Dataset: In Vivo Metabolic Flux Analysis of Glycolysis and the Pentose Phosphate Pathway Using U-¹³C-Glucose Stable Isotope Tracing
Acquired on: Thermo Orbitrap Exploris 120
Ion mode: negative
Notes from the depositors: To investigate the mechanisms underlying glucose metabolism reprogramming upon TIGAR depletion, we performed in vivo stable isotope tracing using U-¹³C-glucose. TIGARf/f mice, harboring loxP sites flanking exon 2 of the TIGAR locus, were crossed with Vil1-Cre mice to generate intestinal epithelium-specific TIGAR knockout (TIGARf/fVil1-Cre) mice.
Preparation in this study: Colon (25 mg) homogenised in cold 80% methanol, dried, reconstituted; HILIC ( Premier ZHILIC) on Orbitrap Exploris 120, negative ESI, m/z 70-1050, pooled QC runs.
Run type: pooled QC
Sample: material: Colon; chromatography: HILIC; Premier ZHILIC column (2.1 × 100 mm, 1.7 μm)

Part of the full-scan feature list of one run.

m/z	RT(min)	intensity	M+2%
719.953	5.63	2.5e5	-
621.976	5.64	5.0e5	-
711.117	5.64	3.0e5	-
203.082	5.64	2.6e5	-
523.999	5.64	1.5e6	-
203.087	5.64	8.4e5	-
158.916	5.64	5.9e5	-
322.044	5.64	5.8e5	-
659.933	5.64	3.5e5	-
408.012	5.64	2.5e5	-
1040.168	5.64	2.4e5	-
717.118	5.64	2.1e5	-
134.047	5.65	8.5e5	-
168.981	5.65	9.8e5	-
72.993	5.65	6.3e5	-
561.955	5.65	5.3e5	-
875.033	5.65	3.5e5	-
448.004	5.65	3.1e5	-
505.978	5.65	3.0e5	-
204.999	5.65	2.8e5	-
545.981	5.66	1.6e6	-
202.079	5.66	1.5e6	-
643.958	5.66	7.2e5	-
135.019	5.66	4.7e5	-
231.028	5.66	4.5e5	-
178.884	5.66	1.8e6	-
279.566	5.66	3.8e5	-
296.820	5.66	2.5e5	-
201.071	5.67	5.1e5	-
563.032	5.67	8.3e5	-
685.007	5.67	4.7e5	-
992.076	5.67	3.7e5	-
659.040	5.67	2.7e5	-
150.971	5.67	2.4e5	-
637.058	5.67	8.4e5	-
308.005	5.67	8.3e5	-
587.029	5.67	3.1e5	-
848.093	5.67	2.5e5	-
700.981	5.67	2.3e5	-
427.964	5.67	2.2e5	-
323.029	5.68	6.9e5	-
664.973	5.68	6.1e5	-
485.102	5.68	4.0e5	-
798.065	5.68	3.3e5	-
141.263	5.68	2.5e5	-
639.000	5.68	2.0e5	-
550.025	5.68	2.0e5	-
452.048	5.68	7.3e5	-
340.937	5.68	4.8e5	-
828.054	5.68	2.9e5	-
987.119	5.68	2.4e5	-
387.972	5.69	2.5e5	-
158.939	5.69	2.4e5	-
225.007	5.69	2.2e5	-
632.100	5.69	2.0e6	4
535.037	5.69	1.7e6	-
289.995	5.69	1.6e6	-
192.018	5.69	1.1e6	-
730.077	5.69	1.1e6	-
843.136	5.69	9.6e5	-
120.981	5.69	5.4e5	-
941.113	5.69	5.2e5	-
663.084	5.69	2.5e5	-
583.701	5.69	2.1e5	-
519.041	5.70	1.4e6	-
501.031	5.70	5.9e5	-
752.059	5.70	2.5e5	-
112.052	5.70	9.3e5	-
409.043	5.70	7.5e5	-
193.026	5.70	3.8e5	-
399.046	5.70	3.1e5	-
541.024	5.70	3.0e5	-
654.082	5.70	2.3e5	-
617.018	5.70	2.2e5	-
865.117	5.70	2.0e5	-
443.046	5.70	2.0e5	-
226.039	5.71	8.0e5	-
298.024	5.71	6.2e5	-
166.018	5.71	4.1e5	-
583.199	5.71	3.8e5	-
405.982	5.71	3.4e5	-
254.034	5.71	3.4e5	-
149.987	5.71	3.3e5	-
391.032	5.71	2.7e5	-
358.948	5.71	1.9e6	3
178.884	5.71	9.6e5	-
470.058	5.71	3.4e5	-
306.940	5.71	2.9e5	-
329.987	5.71	2.5e5	-
349.022	5.71	2.2e5	-
356.999	5.72	4.3e5	-
519.052	5.72	3.9e5	-
168.991	5.72	2.3e5	-
112.052	5.72	9.0e5	-
165.040	5.72	9.5e5	-
335.966	5.72	2.5e5	-
89.024	5.73	1.5e6	-
219.978	5.73	9.0e5	-
154.966	5.73	2.9e5	-
900.042	5.73	2.6e5	-
275.022	5.73	2.5e5	-
281.031	5.73	1.1e6	-
112.012	5.73	7.2e5	-
129.019	5.73	4.9e5	-
661.046	5.73	4.1e5	-
241.960	5.73	3.7e5	-
759.023	5.73	3.5e5	-
217.989	5.73	3.1e5	-
113.015	5.73	2.6e5	-
237.989	5.74	1.2e6	-
303.013	5.74	1.0e6	-
802.065	5.74	5.3e5	-
318.987	5.74	3.7e5	-
845.107	5.74	3.0e5	-
618.004	5.74	2.8e5	-
943.084	5.74	2.8e5	-
704.088	5.74	2.6e5	-
444.032	5.74	2.5e5	-
563.069	5.74	2.0e5	-
379.008	5.74	3.2e5	-
520.027	5.74	3.2e5	-
239.937	5.74	2.4e5	-
322.045	5.75	1.5e6	-
400.990	5.75	3.3e5	-
192.023	5.75	1.7e6	-
87.009	5.75	6.8e5	-
259.971	5.75	5.9e5	-
173.009	5.75	5.7e5	-
391.055	5.75	2.8e5	-
275.945	5.75	2.2e5	-
89.024	5.76	1.3e6	-
420.021	5.76	2.0e5	-
134.047	5.76	4.0e5	-
232.976	5.76	3.2e5	-
138.971	5.76	2.8e5	-
113.015	5.77	3.1e5	-
87.009	5.77	7.4e5	-
444.091	5.77	4.1e5	-
608.054	5.77	3.7e5	-
170.939	5.77	3.3e5	-
565.012	5.77	5.5e5	-
467.035	5.77	3.7e5	-
891.113	5.77	2.5e5	-
621.038	5.78	9.3e5	7
261.038	5.78	8.6e5	-
94.981	5.78	4.4e5	-
243.018	5.78	2.1e5	-
338.989	5.78	1.2e6	-
138.971	5.78	8.9e5	-
356.999	5.79	3.6e5	-
126.949	5.79	2.6e5	-
358.948	5.79	1.0e6	4
519.052	5.79	4.6e5	-
378.981	5.79	3.6e5	-
302.065	5.80	7.1e5	-
89.024	5.80	1.4e6	-
549.063	5.80	4.3e5	-
199.001	5.80	3.1e5	-
124.007	5.81	1.5e6	-
134.018	5.81	1.1e6	-
75.009	5.81	9.2e5	-
388.958	5.81	1.5e6	-
116.929	5.81	9.9e5	-
282.029	5.81	4.8e5	-
100.934	5.81	2.9e5	-
113.015	5.81	2.9e5	-
579.074	5.81	2.2e5	-
306.940	5.81	8.6e5	-
134.047	5.81	4.1e5	-
88.040	5.81	3.3e5	-
200.950	5.81	3.1e5	-
75.009	5.82	1.0e6	-
112.052	5.82	7.5e5	-
274.872	5.82	3.6e5	-
693.035	5.82	3.4e5	-
207.015	5.82	2.6e5	-
172.955	5.82	2.1e5	-
522.954	5.82	7.5e5	-
538.928	5.82	3.1e5	-
195.906	5.82	2.4e5	-
544.936	5.82	2.4e5	-
323.029	5.82	2.2e5	-
502.920	5.83	1.8e6	4
806.997	5.83	1.0e6	7
424.977	5.83	9.8e5	-
440.951	5.83	4.3e5	-
828.979	5.83	2.7e5	-
165.040	5.83	1.3e6	-
71.014	5.83	1.2e6	-
178.884	5.83	4.8e5	-
268.916	5.84	1.2e6	-
766.053	5.84	1.2e6	8
168.991	5.84	1.1e6	-
319.044	5.84	9.8e5	-
112.052	5.84	7.4e5	-
85.029	5.84	5.9e5	-
480.972	5.84	5.1e5	-
418.969	5.84	4.1e5	-
788.035	5.84	3.5e5	-
194.906	5.84	1.3e6	-
725.109	5.85	1.4e6	6
384.033	5.85	7.5e5	-
457.101	5.85	6.4e5	-
482.010	5.85	6.3e5	-
189.052	5.85	5.1e5	-
461.976	5.85	4.6e5	11
747.091	5.85	4.4e5	-
363.048	5.85	2.8e5	-
763.065	5.85	2.5e5	-
192.023	5.85	2.0e6	-
134.018	5.85	9.6e5	-
435.119	5.85	8.7e5	-
209.030	5.85	3.4e5	-
400.006	5.85	3.3e5	-
165.040	5.86	1.3e6	-
89.024	5.86	9.9e5	-
112.012	5.86	8.1e5	-
87.009	5.86	7.2e5	-
174.012	5.86	3.6e5	-
88.040	5.86	3.0e5	-
141.017	5.86	4.6e5	-
545.117	5.87	4.1e5	-
387.117	5.88	1.4e6	-
141.017	5.88	5.4e5	-
112.052	5.89	7.6e5	-
221.060	5.89	4.9e5	-
71.014	5.89	1.6e6	-
744.146	5.89	2.0e5	-
280.036	5.90	5.6e5	-
132.030	5.90	5.3e5	-
275.022	5.90	2.4e5	-
71.014	5.90	1.9e6	-
89.024	5.90	1.2e6	-
112.012	5.90	8.1e5	-
791.278	5.90	5.9e5	11
88.040	5.90	3.9e5	-
813.260	5.90	2.6e5	-
974.344	5.90	2.3e5	-
608.212	5.91	9.6e5	-
646.168	5.91	6.9e5	-
829.234	5.91	4.7e5	-
179.056	5.91	4.3e5	-
306.077	5.91	1.8e6	6
630.194	5.91	4.0e5	-
128.035	5.91	2.6e5	-
122.985	5.91	2.2e5	-
480.156	5.92	6.9e5	5
72.993	5.92	4.2e5	-
236.988	5.92	4.3e5	-
135.021	5.92	2.2e5	-
96.960	5.93	1.1e6	-
203.104	5.93	4.9e5	-
173.009	5.94	8.8e5	-
113.016	5.94	4.3e5	-
194.030	5.94	3.6e5	-
174.937	5.94	3.2e5	-
165.040	5.95	1.5e6	-
112.012	5.95	1.1e6	-
87.009	5.95	8.4e5	-
536.069	5.95	4.7e5	-
98.956	5.95	2.7e5	-
118.999	5.95	2.6e5	-
313.004	5.95	3.8e5	-
294.993	5.95	3.6e5	11
116.929	5.95	1.1e6	-
134.895	5.95	4.8e5	-
280.026	5.95	3.3e5	-
561.059	5.96	2.3e5	-
97.959	5.96	5.0e5	-
156.927	5.96	2.6e5	-
195.927	5.96	2.6e5	-
79.957	5.96	2.3e5	-
259.839	5.97	1.8e6	-
377.994	5.97	1.4e6	10
196.923	5.97	1.3e6	-
216.909	5.97	1.0e6	-
179.883	5.97	8.4e5	-
232.883	5.97	2.8e5	-
236.884	5.97	2.7e5	-
260.840	5.97	2.5e5	-
174.937	5.97	2.1e6	-
540.056	5.97	4.2e5	-
196.932	5.97	2.3e5	-
295.894	5.97	2.2e5	-
116.929	5.98	1.3e6	-
196.885	5.98	1.2e6	-
378.972	5.98	3.0e5	-
252.915	5.98	2.9e5	-
199.001	5.98	2.7e5	-
787.021	5.98	2.6e5	-
165.040	5.99	1.5e6	-
519.052	5.99	5.3e5	-
217.003	5.99	1.9e6	-
98.956	5.99	1.2e6	-
766.018	5.99	4.1e5	-
231.135	5.99	3.8e5	-
711.039	5.99	3.7e5	-
788.002	5.99	2.5e5	-
872.120	5.99	2.3e5	-
949.084	5.99	2.0e5	-
358.948	6.00	1.8e6	-
689.054	6.00	1.5e6	-
209.030	6.00	4.9e5	-
284.911	6.00	4.6e5	-
98.956	6.00	4.5e5	-
158.939	6.00	3.6e5	-
243.018	6.00	1.4e6	-
282.953	6.00	9.0e5	-
194.030	6.00	3.7e5	-
445.016	6.00	2.7e5	-
203.082	6.00	2.2e5	-
96.970	6.01	1.7e6	-
89.024	6.01	1.0e6	-
166.975	6.01	6.8e5	-
265.148	6.01	4.6e5	-
262.963	6.01	4.5e5	-
118.999	6.01	4.5e5	-
534.448	6.01	4.0e5	-
226.942	6.01	3.3e5	-
1042.943	6.01	3.2e5	-
128.035	6.01	3.0e5	-
100.988	6.01	2.4e5	-
402.995	6.01	1.9e6	-
524.962	6.01	1.3e6	-
562.906	6.01	8.9e5	-
322.994	6.01	7.9e5	-
789.445	6.01	6.6e5	-
329.028	6.01	6.4e5	-
244.952	6.01	5.8e5	-
126.498	6.01	5.7e5	-
523.990	6.01	5.6e5	-
158.926	6.01	4.1e5	-
88.040	6.01	3.6e5	-
422.088	6.01	2.8e5	-
271.464	6.01	2.5e5	-
203.087	6.02	1.5e6	-
71.014	6.02	1.0e6	-
547.945	6.02	9.9e5	-
135.030	6.02	6.1e5	-
147.030	6.02	4.6e5	-
179.056	6.02	4.5e5	-
583.965	6.02	4.5e5	-
525.464	6.02	4.0e5	-
146.046	6.02	3.6e5	-
302.052	6.02	3.5e5	-
346.056	6.02	2.9e5	-
797.434	6.02	2.7e5	82
96.970	6.02	1.5e6	-
87.009	6.02	9.3e5	-
173.009	6.02	8.7e5	-
235.974	6.02	6.2e5	-
607.924	6.02	5.9e5	21
113.016	6.02	5.1e5	-
158.923	6.02	4.4e5	-
652.046	6.02	4.2e5	-
75.009	6.02	3.1e5	-
280.949	6.02	2.7e5	-
240.051	6.02	2.2e5	-
1034.953	6.03	1.7e6	-
781.456	6.03	1.5e6	-
603.956	6.03	1.4e6	-
410.914	6.03	1.4e6	-
201.071	6.03	7.3e5	-
528.458	6.03	5.8e5	-
561.908	6.03	3.8e5	-
466.002	6.03	3.4e5	-
800.433	6.03	2.9e5	-
561.169	6.03	2.6e5	-
1043.444	6.03	2.5e5	-
545.968	6.03	2.2e5	-
264.474	6.03	6.9e5	-
1035.454	6.03	4.0e5	-
789.946	6.03	3.8e5	-
605.914	6.03	3.7e5	-
711.022	6.03	3.2e5	-
408.012	6.04	4.8e5	-
535.948	6.04	4.4e5	-
194.030	6.04	3.6e5	-
195.033	6.04	3.1e5	-
798.931	6.04	2.7e5	-
792.446	6.04	3.8e5	-
1036.953	6.04	3.1e5	-
782.957	6.04	3.0e5	-
112.052	6.04	7.5e5	-
165.040	6.05	1.6e6	-
527.970	6.06	1.8e6	4
543.945	6.06	9.4e5	-
625.935	6.06	4.3e5	22
120.032	6.06	2.4e5	-
609.961	6.06	2.6e5	-
254.982	6.07	2.4e5	-
565.926	6.07	2.2e5	-
196.895	6.07	1.2e6	-
549.952	6.07	2.1e5	-
274.872	6.08	3.1e5	-
393.490	6.08	2.3e5	-
113.015	6.09	3.7e5	-
436.925	6.09	3.1e5	-
561.009	6.09	2.6e5	-
313.004	6.09	2.5e5	-
